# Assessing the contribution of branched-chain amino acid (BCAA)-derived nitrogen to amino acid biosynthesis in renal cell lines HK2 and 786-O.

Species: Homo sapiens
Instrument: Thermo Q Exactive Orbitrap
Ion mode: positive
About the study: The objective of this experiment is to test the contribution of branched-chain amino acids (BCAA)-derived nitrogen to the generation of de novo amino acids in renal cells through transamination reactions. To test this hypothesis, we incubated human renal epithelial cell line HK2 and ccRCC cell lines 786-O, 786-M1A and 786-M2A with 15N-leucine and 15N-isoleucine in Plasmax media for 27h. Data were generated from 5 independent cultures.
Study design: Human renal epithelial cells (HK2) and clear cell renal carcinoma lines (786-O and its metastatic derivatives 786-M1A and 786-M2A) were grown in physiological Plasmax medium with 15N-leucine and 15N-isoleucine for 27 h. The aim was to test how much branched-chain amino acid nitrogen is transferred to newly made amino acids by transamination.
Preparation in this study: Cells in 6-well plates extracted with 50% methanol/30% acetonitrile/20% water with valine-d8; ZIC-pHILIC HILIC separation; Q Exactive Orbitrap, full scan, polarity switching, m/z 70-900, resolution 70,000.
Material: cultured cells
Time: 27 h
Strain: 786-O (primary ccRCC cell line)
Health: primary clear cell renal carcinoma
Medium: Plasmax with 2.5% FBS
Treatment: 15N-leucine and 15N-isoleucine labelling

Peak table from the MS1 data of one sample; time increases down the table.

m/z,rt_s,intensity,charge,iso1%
274.164,178,3.1e5,-,-
148.042,178,2.1e5,-,-
220.096,178,1.6e5,-,-
132.065,178,1.6e5,-,-
174.112,178,1.5e5,-,-
85.027,178,1.3e5,-,-
220.148,179,3.0e5,-,-
571.458,179,9.0e4,-,-
318.278,179,8.6e4,-,-
139.111,179,8.3e4,-,-
171.076,180,1.2e5,-,-
182.055,180,9.2e4,-,-
227.084,180,8.8e4,-,-
527.433,180,7.8e4,-,-
267.076,181,2.9e5,-,-
215.138,181,1.3e5,-,-
230.138,181,1.1e5,-,-
198.087,183,2.3e5,-,-
142.086,183,1.5e5,-,-
270.180,183,7.8e4,-,-
98.984,185,5.9e5,-,-
348.325,185,4.6e5,1,24
122.081,185,9.8e4,-,-
209.153,185,8.3e4,-,-
432.067,185,8.0e4,-,-
276.179,187,5.5e5,1,14
182.102,187,4.0e5,-,-
165.075,187,3.9e5,-,-
187.057,187,3.5e5,-,-
200.091,187,1.6e5,-,-
172.132,187,1.5e5,-,-
139.050,187,1.1e5,-,-
269.100,188,7.6e5,1,11
348.989,188,9.2e4,-,-
180.044,189,1.7e5,-,-
202.921,189,1.0e5,-,-
313.190,190,8.2e4,-,-
469.391,190,7.7e4,-,-
98.984,193,5.9e5,-,-
274.909,193,1.9e5,-,-
